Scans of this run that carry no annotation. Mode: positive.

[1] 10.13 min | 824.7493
189.1641:9 523.4550:16 524.4712:25 524.4939:10 525.4738:42 526.4763:13 526.5064:10 527.4849:32 546.5995:8 548.4553:11 548.4824:20 549.4808:75 550.4827:120 550.5235:8 551.4852:129 552.4995:129 553.4987:75 554.8072:8 576.5122:13 577.5073:23 578.5073:34 579.5178:58 580.5114:9 644.6293:11 764.7231:12 764.7587:24 807.7391:10 824.7514:999

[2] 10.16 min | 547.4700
69.0710:6 95.0838:7 157.1011:7 530.3783:65 530.4051:16 534.5953:110 545.7442:12 545.8200:12 547.4721:999

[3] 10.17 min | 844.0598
88.1125:89 184.0758:802 522.6085:458 534.5756:327 534.6023:55 565.5966:168 571.4778:282 573.4922:169 659.5955:999 825.7242:203 825.8703:203

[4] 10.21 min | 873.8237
263.2367:54 573.4875:460 574.4910:731 575.5023:712 576.5051:999 577.5191:165 578.5219:295 599.5029:481 600.5067:815 601.5189:354 602.5212:667 604.5380:45 838.7377:114 856.7466:758 870.9797:52

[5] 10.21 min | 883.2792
207.9961:15 550.4838:15 573.4946:82 574.4860:60 575.4938:71 576.5049:130 577.5065:57 577.8043:20 578.5292:20 578.8168:235 579.8209:229 580.8271:150 581.8187:24 581.8371:51 599.5168:101 600.5042:109 601.5306:32 602.5040:24 602.5219:78 610.8491:34 610.8760:82 611.8855:110 612.8662:30 612.8990:39 613.9164:20 856.7298:46 873.7495:44 883.2797:999

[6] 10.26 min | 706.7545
59.0622:27 184.0720:31 340.3598:18 648.7027:398 689.6776:16 689.7205:57 706.7491:999

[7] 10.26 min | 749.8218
102.1293:129 284.2928:63 536.6200:72 648.7006:999 662.7227:380 691.7397:57 691.7626:64 731.7188:41 732.7696:66 749.8177:948

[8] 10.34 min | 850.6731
549.4893:227 550.4926:585 551.4966:640 552.5081:157 553.5114:166 575.5051:261 576.5085:821 577.5123:999 578.5236:553 579.5268:619 604.5403:83 605.5433:111 833.7552:80

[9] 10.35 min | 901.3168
601.5190:999 602.5233:634 603.5336:425 604.5417:308 613.8959:40 883.7825:88 884.7767:95 901.3252:75

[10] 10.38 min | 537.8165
284.3310:244 285.3345:546 535.7223:61 535.9063:999

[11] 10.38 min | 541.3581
284.3340:64 285.3363:80 536.9249:66 538.6213:999

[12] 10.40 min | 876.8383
575.5032:325 576.5070:863 577.5112:999 578.5222:599 579.5251:613 601.5196:208 602.5230:662 603.5261:830 604.5384:226 605.5417:276 841.7593:41 859.7688:255 873.9889:45

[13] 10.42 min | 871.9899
184.0709:913 340.3028:59 357.3904:137 536.6132:428 536.6414:149 537.6152:75 573.4861:366 574.4827:116 575.5099:463 576.4933:154 592.6265:274 592.6755:173 592.6970:117 593.6351:621 593.6708:999 593.7120:151 603.5393:118 686.5999:126 686.6216:211 687.6188:557 853.8164:94 853.8432:47

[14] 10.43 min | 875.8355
574.4915:62 575.5044:659 576.5072:999 577.5196:473 578.5227:771 601.5206:525 602.5238:945 603.5366:153 604.5388:315 690.6495:57 840.7526:42 858.7644:264

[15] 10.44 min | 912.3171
606.8561:24 607.8560:248 608.8626:293 609.8699:261 610.8750:203 611.8806:139 612.8860:92 613.8905:37 912.3176:999

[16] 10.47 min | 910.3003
604.8342:12 605.8439:103 606.8488:181 607.8500:127 608.8617:114 609.8592:42 609.8806:52 610.8736:68 610.9127:8 611.8853:57 612.8563:8 612.8832:33 910.3053:999

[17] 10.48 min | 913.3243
607.8523:23 608.8611:244 609.8669:270 610.8733:218 611.8797:141 612.8848:106 613.8909:39 913.3242:999

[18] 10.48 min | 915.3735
609.8646:105 610.8727:937 611.8796:999 612.8859:598 613.8915:248

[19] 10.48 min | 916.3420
610.8765:56 611.8807:536 612.8873:493 613.8933:210 614.8928:22 916.3412:999

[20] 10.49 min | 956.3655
59.0617:31 671.4964:28 699.5472:37 855.7501:25 956.3670:999

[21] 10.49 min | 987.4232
88.1132:86 905.7203:19 905.7628:230 929.7812:44 987.4308:999

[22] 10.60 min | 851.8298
550.4935:54 551.5046:262 552.5076:461 577.5206:519 578.5240:999 580.5356:45

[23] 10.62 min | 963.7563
685.4473:56 881.7589:999 928.7861:41 963.7642:866

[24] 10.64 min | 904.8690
601.5208:64 602.5241:220 603.5326:535 604.5395:924 605.5427:999 606.5558:190 607.5585:209 631.5584:46 887.8017:160

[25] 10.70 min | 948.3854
327.2324:15 564.6478:46 601.5319:10 603.5271:10 610.9010:17 611.8659:64 611.8863:42 611.9056:26 612.8846:122 613.8879:27 613.9125:26 642.9116:16 643.9417:225 644.5281:17 644.9412:217 645.9363:12 645.9551:47 646.9438:14 866.6751:10 882.7109:14 948.3986:999

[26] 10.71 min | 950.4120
613.8938:200 644.9422:35 645.9512:392 646.9551:36 950.4059:999

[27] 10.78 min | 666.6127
264.2663:47 369.3511:599 551.5076:51 564.6450:165 565.6502:999 648.6331:216 666.6221:348

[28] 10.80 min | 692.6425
301.1388:118 302.1445:87 369.3519:999 413.2685:293 414.2708:437 577.5182:276 692.6395:379

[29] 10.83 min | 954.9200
564.6451:999 605.5502:42 607.5640:44 633.5819:128 653.5487:85 872.7791:979 937.8256:54

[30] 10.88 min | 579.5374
253.2526:19 301.1409:262 579.5349:999

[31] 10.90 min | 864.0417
563.5414:446 564.5429:921 577.5253:121 578.5215:221 589.5569:436 590.5570:999 846.7975:263

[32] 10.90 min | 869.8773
579.5344:121 580.5383:551 581.5411:999 582.5443:816 590.6597:48 591.6613:128

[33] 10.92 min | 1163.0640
264.2697:45 614.6228:44 632.6339:145 1145.0437:999 1163.0535:612

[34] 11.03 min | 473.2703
59.0618:88 88.1124:27 357.1461:18 361.1817:119 361.2161:27 413.2719:274 417.2342:49 455.2969:31 473.2659:999

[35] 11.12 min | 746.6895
184.0726:75 369.3498:999 605.5471:297

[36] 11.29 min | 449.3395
59.0631:572 367.2432:34 449.3394:999

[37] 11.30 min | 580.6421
254.2838:55 282.3157:64 300.3263:27 301.1401:229 302.1442:255 338.3791:26 356.3867:26 384.4190:199 426.4668:294 492.5507:109 580.6403:999

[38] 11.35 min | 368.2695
88.1126:999 89.1158:451 90.1187:58 323.3129:55 368.2671:685

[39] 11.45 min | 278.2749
98.9756:125 149.0223:999 158.0117:336 205.0848:191

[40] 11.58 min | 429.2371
59.0625:14 88.1130:27 89.1178:10 102.1289:18 163.1057:12 165.0912:53 185.1142:11 221.0143:10 226.9893:13 228.0014:10 247.0696:11 263.0494:19 295.1920:18 308.9861:10 324.9607:27 324.9919:36 346.9188:9 368.8787:9 368.9742:15 369.0238:19 371.1610:97 383.3342:187 384.9113:17 384.9659:10 411.3094:18 411.9574:12 412.3044:11 429.2417:999

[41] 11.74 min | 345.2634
98.9869:50 104.9919:175 155.0322:114 181.0190:47 226.9972:179 229.1060:42 241.0734:60 262.9842:519 263.0244:44 263.0587:69 277.2163:77 284.9510:112 285.1675:999 286.1759:67 304.1508:94 309.2390:166 327.1817:42 327.2546:49 327.9583:56 328.0103:42 328.0840:689 328.1989:189 345.2666:149

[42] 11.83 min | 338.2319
59.0628:999 60.0651:182 60.0830:323 88.1143:59 149.0211:103 279.1571:80 280.1046:59 321.3198:107

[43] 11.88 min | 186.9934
54.9420:78 85.9452:47 88.0215:61 104.9915:999 113.9765:49 123.0782:72 127.0883:61 127.1229:46 127.9556:506 145.0950:196 145.9643:169 151.0756:53 169.0881:109 169.9655:639 186.9939:654

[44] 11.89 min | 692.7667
244.2634:25 272.2970:19 282.3147:68 286.3114:28 300.3251:24 301.1409:123 302.1444:80 413.2670:255 414.2701:364 577.5172:226 604.6769:15 692.7657:999

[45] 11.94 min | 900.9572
184.0729:60 601.5209:181 603.5338:96 715.6573:74 842.9047:999 900.9653:826

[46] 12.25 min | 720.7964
272.2940:182 300.3250:78 338.3766:11 340.3921:17 356.3885:21 579.5333:46 605.5493:106 720.7958:999

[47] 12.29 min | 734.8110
184.0721:108 244.2664:31 272.2971:14 282.3149:37 286.3163:13 300.3276:17 310.3447:5 312.3596:11 328.3556:15 496.5364:6 538.5984:10 580.6337:5 716.8633:5 732.1968:6 732.2361:5 732.5209:7 734.8143:999

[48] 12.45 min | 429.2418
59.0627:11 88.1139:22 89.1165:9 102.1285:23 165.0906:13 222.9116:10 244.8803:12 282.1467:9 295.2019:22 301.1406:28 308.9595:14 309.1757:8 324.9627:50 324.9945:9 325.0822:9 344.1416:12 350.8935:8 366.9691:16 368.8878:15 368.9338:14 369.1534:10 369.2016:13 371.1635:60 383.3331:143 384.9772:11 385.1850:9 411.3375:14 429.2422:999

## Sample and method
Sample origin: Mus musculus
Study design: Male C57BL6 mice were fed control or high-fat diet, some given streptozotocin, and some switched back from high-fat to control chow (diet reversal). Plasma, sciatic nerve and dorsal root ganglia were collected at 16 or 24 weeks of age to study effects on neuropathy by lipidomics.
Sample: treatment: high-fat diet plus streptozotocin, diet reversed to control; strain: C57BL/6; time: 24 weeks of age; material: dorsal root ganglia
Data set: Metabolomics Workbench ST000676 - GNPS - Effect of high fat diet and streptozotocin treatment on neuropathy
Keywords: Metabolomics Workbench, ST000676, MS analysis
